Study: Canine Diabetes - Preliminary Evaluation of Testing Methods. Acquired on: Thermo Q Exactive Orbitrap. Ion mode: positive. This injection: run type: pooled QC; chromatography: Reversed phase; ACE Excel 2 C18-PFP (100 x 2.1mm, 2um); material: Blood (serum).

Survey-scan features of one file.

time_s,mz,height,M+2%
3,153.0887,4.9e5,-
4,127.0612,7.0e5,-
4,126.0772,5.1e5,-
4,154.0832,4.2e5,-
4,141.0880,4.1e5,-
4,156.0512,3.2e5,-
4,168.0988,2.5e5,-
4,115.0612,2.5e5,-
4,169.0941,2.2e5,-
4,169.0829,2.1e5,-
4,198.0727,1.9e5,-
4,100.0504,1.9e5,-
4,154.0722,1.8e5,-
4,225.9907,1.6e5,-
4,151.0724,1.6e5,-
4,103.0614,1.5e5,-
4,194.0784,1.2e5,-
4,116.5291,1.2e5,-
4,157.0831,9.3e4,-
4,77.5001,5.9e5,-
4,163.9906,4.8e5,-
4,87.0041,4.0e5,-
4,166.0970,3.9e5,-
4,105.0420,3.8e5,-
4,87.0917,3.5e5,-
4,125.0819,3.3e5,-
4,140.0566,2.7e5,-
4,121.0508,2.3e5,-
4,241.8829,2.2e5,-
4,142.9910,2.1e5,-
4,794.6017,2.0e5,-
4,418.2451,1.8e5,-
4,155.9737,1.6e5,-
4,126.0661,1.6e5,-
4,780.5514,7.6e5,-
4,242.2836,7.0e5,-
4,120.0147,6.9e5,-
4,100.0109,6.6e5,-
4,103.0864,6.1e5,-
4,431.7546,6.0e5,-
4,140.9955,5.7e5,-
4,478.3303,5.1e5,-
4,101.5086,4.8e5,-
4,97.0760,4.0e5,-
4,113.5181,3.6e5,-
4,254.9147,3.4e5,-
4,430.7471,3.3e5,-
4,165.1133,2.9e5,-
4,145.9540,2.8e5,-
4,87.0553,2.4e5,-
4,228.0069,2.4e5,-
4,84.0637,2.3e5,-
4,335.1644,2.3e5,-
4,115.0863,2.2e5,-
4,70.9912,2.1e5,-
4,165.9827,2.0e5,-
4,133.0321,2.0e5,-
4,79.9965,1.6e5,-
4,119.5168,1.5e5,-
4,84.0555,1.4e5,-
4,226.0115,7.8e5,-
4,112.9665,6.4e5,-
4,92.5032,5.7e5,-
4,100.0138,5.5e5,-
4,132.0354,5.1e5,-
4,153.9929,5.0e5,-
4,91.0085,4.8e5,-
4,78.9987,4.1e5,-
4,327.9175,4.0e5,-
4,205.0166,4.0e5,-
4,188.9779,3.6e5,-
4,91.0056,3.6e5,-
4,133.5298,3.5e5,-
4,118.0277,3.4e5,-
4,122.0964,2.7e5,-
4,147.9755,2.5e5,-
4,185.9824,2.1e5,-
4,96.5145,1.9e5,-
4,125.0707,1.8e5,-
4,115.9640,1.4e5,-
4,506.3620,1.4e5,-
4,209.9454,1.1e5,-
4,300.9200,7.4e5,-
4,107.5173,7.0e5,-
4,105.5197,6.6e5,-
4,137.9873,6.6e5,-
4,152.9945,6.5e5,-
4,168.9874,5.3e5,-
4,197.0004,4.6e5,-
4,77.0009,4.4e5,-
4,157.4795,4.4e5,-
4,174.9986,4.3e5,-
4,119.5227,4.1e5,-
4,201.9905,3.7e5,-
4,138.4949,3.4e5,-
4,122.9638,3.2e5,-
4,196.0166,3.2e5,-
4,312.9420,3.1e5,-
4,163.4907,3.1e5,-
4,271.9160,3.0e5,-
4,234.9561,2.9e5,-
4,259.8932,2.9e5,-
4,139.0177,2.7e5,-
4,161.0021,2.7e5,-
4,96.9606,2.6e5,-
4,286.8912,2.6e5,-
4,83.5170,2.6e5,-
4,117.5294,2.3e5,-
4,95.0438,2.2e5,-
4,116.1068,2.2e5,-
4,75.0553,2.0e5,-
4,106.0288,1.9e5,-
4,105.0212,1.7e5,-
4,72.9369,1.0e5,-
4,108.0152,1.0e5,-
4,157.9736,9.1e4,-
4,126.0333,8.9e4,-
4,130.5215,7.3e5,-
4,116.5240,5.7e5,-
4,195.9930,5.4e5,-
4,119.0135,4.3e5,-
4,167.9981,3.4e5,-
4,223.9878,3.3e5,-
4,149.9877,3.1e5,-
4,147.9701,3.1e5,-
4,126.9718,2.6e5,-
4,164.9940,1.3e5,-
4,142.9777,1.0e5,-
4,152.4774,1.0e5,-
4,171.0059,9.3e4,-
5,169.9973,1.6e5,-
5,86.0964,5.7e5,-
5,156.9657,1.5e5,-
5,218.9836,1.1e5,-
5,90.9766,1.8e5,-
6,172.9769,1.6e5,-
7,104.1069,5.9e5,-
7,211.0020,1.0e5,-
7,84.0444,1.4e5,-
7,116.0785,1.4e5,-
8,80.0495,1.2e5,-
8,161.0498,1.5e5,-
9,130.0862,1.3e5,-
9,87.0441,7.3e5,-
9,185.0229,6.1e5,-
9,97.0648,1.8e5,-
9,97.0396,9.8e4,-
9,125.0960,3.0e5,-
9,113.0960,2.8e5,-
9,99.0804,2.4e5,-
9,108.0444,1.4e5,-
9,91.5423,9.0e4,-
9,122.0600,8.9e4,-
10,85.0284,2.4e5,-
10,83.0492,1.0e5,-
11,113.0596,5.3e5,-
11,112.0393,1.3e5,-
11,85.0648,2.7e5,-
11,95.0855,9.9e4,-
11,112.0756,9.6e4,-
11,107.0490,9.4e4,-
11,176.9716,3.9e5,-
11,200.9953,6.4e5,-
12,142.9615,1.0e5,-
12,114.0549,3.3e5,-
12,127.1116,2.2e5,-
12,96.0025,2.0e5,-
12,94.0054,5.4e5,-
12,117.0546,2.4e5,-
12,171.1377,1.5e5,-
12,131.0701,1.3e5,-
13,143.1064,4.9e5,-
13,127.0753,3.6e5,-
13,186.9559,2.8e5,-
13,125.0597,1.7e5,-
13,141.1272,1.0e5,-
13,142.9614,1.2e5,-
13,111.0804,3.5e5,-
13,88.0393,2.4e5,-
13,109.1011,1.7e5,-
13,134.0446,9.9e4,-
13,99.0441,3.2e5,-
13,157.1221,2.6e5,-
13,86.0601,2.0e5,-
13,139.1116,1.6e5,-
13,81.0699,1.1e5,-
14,153.0908,9.2e4,-
14,88.0757,4.0e5,-
14,149.0359,1.0e5,-
14,100.0392,2.2e5,-
15,143.0701,1.8e5,-
15,153.1271,9.8e4,-
15,102.0206,1.1e5,-
16,100.0756,1.3e5,-
16,157.0858,1.4e5,-
16,139.0753,1.5e5,-
16,118.0499,9.9e4,-
17,155.1064,1.4e5,-
17,142.9615,1.2e5,-
17,177.9795,3.5e5,-
